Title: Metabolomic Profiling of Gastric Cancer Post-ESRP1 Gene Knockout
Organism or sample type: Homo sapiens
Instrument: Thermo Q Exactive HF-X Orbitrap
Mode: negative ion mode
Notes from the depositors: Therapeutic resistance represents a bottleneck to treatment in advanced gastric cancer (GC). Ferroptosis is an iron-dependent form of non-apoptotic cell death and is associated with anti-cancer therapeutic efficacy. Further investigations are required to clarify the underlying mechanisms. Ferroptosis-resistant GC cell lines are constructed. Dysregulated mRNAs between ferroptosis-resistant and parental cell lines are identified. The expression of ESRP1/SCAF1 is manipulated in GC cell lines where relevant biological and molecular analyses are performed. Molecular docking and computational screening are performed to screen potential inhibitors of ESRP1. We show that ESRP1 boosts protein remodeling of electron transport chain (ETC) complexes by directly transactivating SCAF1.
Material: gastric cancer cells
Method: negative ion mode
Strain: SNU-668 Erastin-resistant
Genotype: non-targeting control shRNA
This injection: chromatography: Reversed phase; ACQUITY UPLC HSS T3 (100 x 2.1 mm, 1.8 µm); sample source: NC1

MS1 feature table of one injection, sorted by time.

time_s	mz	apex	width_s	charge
63	210.064	3.9e5	7	-
63	477.976	3.8e5	5	-
63	196.061	3.3e5	5	-
63	295.983	3.1e5	10	-
63	131.045	2.4e6	1	1
63	321.049	7.9e5	4	-
63	216.043	5.0e5	5	-
63	315.999	4.9e5	7	-
63	415.976	2.8e5	9	-
63	352.861	2.8e5	6	-
64	238.025	2.3e6	12	-
64	89.038	1.0e6	5	-
64	300.025	9.3e5	7	-
64	91.018	6.2e5	8	-
64	217.082	5.7e5	4	-
64	373.958	3.4e5	7	-
64	253.999	1.3e6	11	1
64	325.065	4.4e5	5	-
64	192.889	3.1e5	8	-
64	357.984	2.9e5	10	-
64	303.083	2.0e6	5	1
64	131.082	1.9e6	5	-
64	181.069	1.0e6	9	-
64	136.891	1.0e6	4	-
64	246.109	6.8e5	4	-
64	205.839	5.5e5	7	-
64	161.045	4.6e5	10	-
64	313.955	3.9e5	6	-
64	159.859	2.9e5	7	-
65	82.971	1.7e6	38	-
65	153.868	1.3e6	7	-
65	155.865	9.3e5	6	-
65	285.072	7.7e5	4	-
65	311.957	5.3e5	9	-
65	199.072	4.5e5	7	-
65	239.028	2.9e5	7	-
65	276.884	2.9e5	18	-
65	157.862	5.1e5	9	-
66	108.901	3.4e6	5	-
66	207.836	4.8e5	9	-
66	224.010	3.7e5	13	-
66	226.007	3.3e5	13	-
66	164.835	3.2e6	5	-
66	197.807	2.5e6	7	-
66	199.804	1.1e6	7	-
66	170.832	4.3e5	6	-
66	230.858	3.4e5	16	-
66	292.926	3.4e5	5	-
66	80.974	3.5e6	2	-
66	195.810	1.8e6	7	-
66	158.846	6.5e5	4	-
66	201.801	2.9e5	4	-
66	166.832	3.4e5	5	-
67	108.901	3.2e6	3	-
67	131.090	5.5e5	19	-
67	290.929	2.9e5	6	-
67	96.951	6.9e5	2	-
67	90.986	5.8e5	1	-
67	96.973	3.0e5	3	-
67	188.009	3.0e5	5	-
67	132.029	2.5e6	2	-
68	284.775	2.9e5	18	-
68	168.835	3.0e5	6	-
68	257.078	2.9e5	6	-
69	117.018	3.5e6	4	-
69	255.960	3.1e5	6	-
69	231.098	3.9e5	12	-
69	121.943	3.2e5	14	-
70	119.946	7.9e5	17	-
70	131.045	1.6e6	2	-
70	234.038	5.0e5	9	-
70	132.029	2.3e6	1	-
71	108.901	2.9e6	2	-
71	188.045	5.1e5	7	-
72	198.074	9.6e5	6	-
72	333.094	1.2e6	7	1
73	132.029	2.2e6	2	-
73	242.101	8.4e5	5	1
73	116.071	7.6e5	47	-
73	128.959	1.5e6	9	-
73	118.930	1.2e6	15	-
73	201.037	3.1e6	5	1
73	157.011	2.7e6	9	1
73	148.979	1.4e6	13	-
73	161.993	3.5e5	12	-
73	115.020	3.5e5	8	-
73	180.972	3.1e5	11	-
74	174.001	1.0e6	7	-
74	162.956	6.7e5	14	-
74	172.985	3.9e5	10	-
74	170.943	2.8e5	12	-
75	132.029	2.3e6	3	-
75	104.953	1.9e6	1	-
75	89.020	4.0e5	4	-
75	164.956	2.0e6	25	-
75	158.978	9.2e5	16	1
75	218.066	3.3e5	5	-
76	187.041	1.2e6	7	-
76	104.034	1.1e6	25	-
76	186.045	3.3e5	7	-
76	180.930	5.1e5	14	-
76	131.045	1.7e6	6	-
76	171.946	7.4e5	13	-
77	108.901	3.0e6	4	-
77	222.915	3.1e5	14	-
77	132.945	2.1e6	4	-
77	199.072	4.4e5	5	-
78	104.953	1.6e6	7	-
78	131.045	1.9e6	2	-
78	108.901	3.1e6	5	-
78	132.945	2.2e6	1	-
78	132.029	2.6e6	6	-
79	164.956	1.9e6	3	-
79	120.927	4.8e5	17	-
79	134.942	7.8e5	20	-
80	153.868	1.0e6	9	-
81	130.086	3.2e6	7	-
81	298.069	1.4e6	2	1
81	263.071	8.7e5	2	-
81	288.120	5.5e5	2	-
81	201.087	5.5e5	2	-
81	364.118	4.5e5	2	-
81	304.151	4.3e5	2	-
81	548.102	3.5e5	2	-
81	400.961	3.3e5	2	-
81	349.118	3.1e5	2	-
81	460.965	2.9e5	3	-
81	282.084	2.8e6	2	1
81	134.894	2.4e6	5	-
81	187.108	2.4e6	2	1
81	211.001	2.1e6	2	1
81	335.061	1.9e6	2	1
81	387.032	1.6e6	2	1
81	341.006	1.6e6	3	1
81	133.013	1.5e6	12	1
81	359.157	1.4e6	2	1
81	268.070	1.2e6	2	-
81	125.035	9.3e5	2	-
81	136.891	8.0e5	5	-
81	302.135	7.2e5	2	-
81	318.061	6.7e5	2	-
81	384.032	6.6e5	2	-
81	373.172	6.6e5	3	-
81	651.096	6.5e5	2	-
81	535.153	6.1e5	2	-
81	628.070	6.1e5	2	-
81	263.044	6.0e5	2	-
81	404.014	6.0e5	2	-
81	408.152	6.0e5	2	-
81	274.141	5.8e5	2	-
81	259.130	5.7e5	2	-
81	557.135	5.6e5	2	-
81	331.162	5.4e5	2	-
81	201.124	5.3e5	2	-
81	403.007	4.8e5	3	-
81	301.151	4.6e5	2	-
81	667.091	4.3e5	2	-
81	245.060	4.2e5	2	-
81	237.088	4.1e5	2	-
81	244.130	4.0e5	2	-
81	278.114	3.9e5	2	-
81	330.069	3.8e5	2	-
81	571.130	3.8e5	2	-
81	316.151	3.8e5	2	-
81	92.024	3.6e5	3	-
81	319.108	3.6e5	2	-
81	360.141	3.6e5	2	-
81	379.086	3.5e5	3	-
81	381.140	3.4e5	2	-
81	615.094	3.4e5	2	-
81	160.061	3.3e5	2	-
81	630.130	2.8e5	1	-
81	444.032	2.8e5	2	-
81	388.183	2.8e5	2	-
81	357.105	2.8e5	3	-
82	132.029	2.6e6	2	-
82	382.990	5.9e5	3	-
82	89.009	4.6e5	2	-
82	351.034	4.4e5	2	-
82	398.964	4.2e5	3	-
82	384.987	4.1e5	3	-
82	420.009	3.8e5	3	-
82	302.066	3.4e5	2	-
82	444.990	3.3e5	3	-
82	160.043	3.0e5	2	-
82	332.146	6.6e5	3	-
82	135.894	3.9e5	5	-
82	96.972	3.1e5	5	-
83	131.082	1.1e6	40	-
83	118.050	6.6e5	41	-
83	132.945	2.1e6	2	-
83	251.078	6.6e5	3	1
83	201.801	3.6e5	6	-
83	195.810	2.3e6	7	-
84	462.066	3.5e6	4	1
84	500.021	3.2e5	5	-
84	197.807	3.2e6	6	1
84	484.048	8.4e5	4	-
84	155.865	6.9e5	8	-
84	91.018	6.5e5	6	-
84	132.867	6.4e5	13	-
84	230.529	5.0e5	5	-
84	158.846	4.2e5	18	-
84	80.974	3.3e6	19	-
84	115.039	4.6e5	7	-
85	132.945	2.0e6	5	-
85	257.078	6.4e5	4	1
85	89.027	3.1e5	2	-
85	293.054	1.6e6	4	1
85	131.045	1.4e6	4	-
85	128.034	1.4e6	4	-
85	134.864	4.5e5	25	-
85	130.888	3.1e5	16	-
85	89.007	7.7e5	5	-
85	157.862	6.1e5	23	-
85	89.040	2.9e5	2	-
86	108.901	2.7e6	2	-
86	209.833	3.2e5	15	-
86	111.019	1.7e6	2	-
86	207.836	9.6e5	15	-
86	131.034	8.8e5	3	-
87	108.901	2.7e6	3	-
87	130.086	2.6e6	3	-
87	104.953	1.6e6	4	-
87	131.045	1.4e6	4	-
87	158.978	1.1e6	2	-
88	164.956	1.7e6	5	-
88	205.839	1.0e6	15	-
88	628.055	4.5e5	31	-
89	108.901	2.4e6	2	-
89	174.001	4.5e5	11	-
89	132.029	1.8e6	1	-
90	158.978	1.2e6	2	-
90	171.946	8.2e5	27	-
90	104.953	1.6e6	4	-
90	89.039	7.2e5	1	-
90	243.968	5.2e5	14	-
90	89.020	2.8e5	3	-
91	89.025	5.5e5	4	-
91	132.945	1.4e6	3	-
91	186.045	3.1e5	16	-
91	89.008	8.1e5	2	-
91	108.901	2.3e6	4	-
91	132.029	1.8e6	2	-
91	201.037	8.8e5	14	-
92	158.978	1.3e6	1	-
92	187.041	1.1e6	16	-
92	89.039	7.9e5	2	-
92	215.868	4.0e5	17	-
93	132.029	1.8e6	3	-
93	89.008	8.3e5	2	-
93	96.951	4.6e5	2	-
93	215.886	4.4e5	16	-
93	255.822	3.1e5	8	-
93	257.819	2.9e5	14	-
94	159.859	3.8e5	19	-
94	128.034	1.3e6	9	-
94	213.889	6.6e5	16	-
94	192.975	3.5e5	12	-
95	341.026	6.1e5	8	1
95	146.970	2.9e5	16	-
95	157.011	1.9e6	29	-
96	170.832	4.1e5	24	-
96	172.985	3.5e5	24	-
97	284.072	5.5e5	8	-
97	131.045	1.3e6	7	-
97	130.086	2.2e6	3	-
97	89.008	8.1e5	1	-
97	89.040	5.3e5	3	-
98	108.901	2.1e6	5	-
98	158.978	1.4e6	4	-
98	295.093	4.8e5	6	-
98	89.020	3.3e5	2	-
98	80.974	2.1e6	2	-
98	294.975	4.0e5	7	-
98	294.109	3.0e5	7	-
99	132.029	1.6e6	1	-
99	128.034	1.5e6	17	-
99	133.013	9.9e5	27	-
99	108.901	1.9e6	2	-
99	263.026	3.6e5	6	-
99	89.025	4.9e5	2	-
99	237.090	1.7e6	9	-
99	227.061	1.1e6	9	-
99	152.076	5.7e5	6	-
99	273.055	5.1e5	7	-
99	283.082	3.6e5	8	-
99	243.035	2.9e5	6	-
100	119.946	6.0e5	33	-
100	229.058	4.0e5	8	-
101	281.116	3.2e5	9	-
101	154.927	3.1e6	19	-
101	130.086	2.0e6	3	-
101	170.106	1.5e6	8	-
101	131.045	1.3e6	4	-
101	281.036	5.8e5	18	-
101	253.064	5.2e5	8	-
101	117.055	3.3e5	10	-
101	80.974	2.1e6	3	-
101	132.029	1.6e6	2	-
102	164.110	2.9e5	4	-
102	171.007	5.4e5	18	-
102	168.096	3.5e5	8	-
102	191.082	2.9e5	10	-
103	90.986	6.3e5	3	-
103	132.029	1.5e6	4	-
103	89.008	7.4e5	3	-
103	268.023	8.4e5	11	-
104	165.074	3.0e6	9	-
104	108.901	1.7e6	2	-
104	243.062	9.2e5	13	-
104	331.162	4.2e5	8	-
104	284.030	3.1e5	8	-
104	356.164	3.0e5	8	-
104	80.974	1.8e6	2	-
104	238.004	5.6e5	9	-
104	130.087	1.9e6	1	-
104	104.953	1.4e6	10	-
104	276.085	7.4e5	8	-
104	300.046	3.5e5	9	-
105	248.033	8.9e5	9	-
105	108.901	1.7e6	12	-
105	224.027	8.1e5	9	-
105	351.132	5.5e5	5	1
105	222.030	2.4e6	9	-
105	130.086	2.1e6	4	-
105	128.959	1.5e6	19	-
105	147.044	1.1e6	10	1
105	257.994	5.0e5	11	-
105	270.020	4.8e5	9	-
105	115.020	4.7e5	14	-
105	278.052	8.0e5	11	1
106	104.953	1.4e6	3	-
106	176.038	3.3e5	9	-
106	249.049	3.9e5	8	-
106	259.991	3.9e5	13	-
106	96.987	2.9e5	1	-
106	96.951	3.4e5	3	-
106	164.033	3.0e5	3	-
107	132.029	1.4e6	1	-
107	336.010	2.9e5	9	-
107	131.045	1.1e6	3	-
107	164.109	3.1e5	2	-
107	174.001	3.1e5	6	-
108	180.972	2.9e5	29	-
108	111.019	1.9e6	5	-
109	132.029	1.4e6	2	-
109	289.944	4.0e5	14	-
110	94.924	3.2e6	3	-
110	131.045	1.3e6	2	-
110	160.935	3.6e5	22	-
110	168.835	3.0e5	5	-
111	326.910	4.0e5	3	-
111	324.913	3.9e5	4	-
111	136.891	3.5e5	9	-
111	134.894	1.2e6	7	-
111	170.832	3.5e5	6	-
111	130.086	2.1e6	4	-
111	132.029	1.6e6	2	-
111	131.045	1.4e6	4	-
111	104.034	8.7e5	26	-
112	80.974	1.8e6	7	-
112	94.924	2.6e6	1	-
112	89.038	6.7e5	4	-
113	155.864	5.5e5	12	-
113	153.868	1.0e6	9	-
113	145.061	8.3e5	15	1
113	280.035	3.1e5	11	-
113	122.893	6.4e5	5	-
114	132.029	1.8e6	2	-
114	87.008	6.7e5	1	-
114	128.034	1.5e6	23	-
114	130.086	1.9e6	1	-
114	96.986	4.1e5	3	-
115	80.974	1.9e6	2	-
115	130.087	1.9e6	2	-
115	90.027	1.3e6	2	-
115	96.951	3.9e5	4	-
116	131.045	1.2e6	5	-
116	132.029	2.0e6	5	-
116	96.986	4.0e5	1	-
116	111.019	1.9e6	4	-
117	133.013	6.5e5	13	-
117	80.974	1.9e6	5	-
117	154.915	2.9e5	18	-
118	132.945	1.4e6	8	-
118	101.023	5.1e5	191	-
119	111.019	1.9e6	3	-
119	132.029	1.5e6	2	1
119	200.921	3.7e5	19	-
119	92.927	2.4e6	3	-
120	130.086	1.8e6	4	-
120	89.039	7.3e5	2	-
120	196.811	4.4e5	31	-
120	210.949	3.4e5	27	-
120	89.007	5.5e5	2	-
120	301.056	4.3e5	13	1
121	92.927	2.2e6	1	-
121	132.029	1.0e6	5	-
122	80.974	1.8e6	3	-
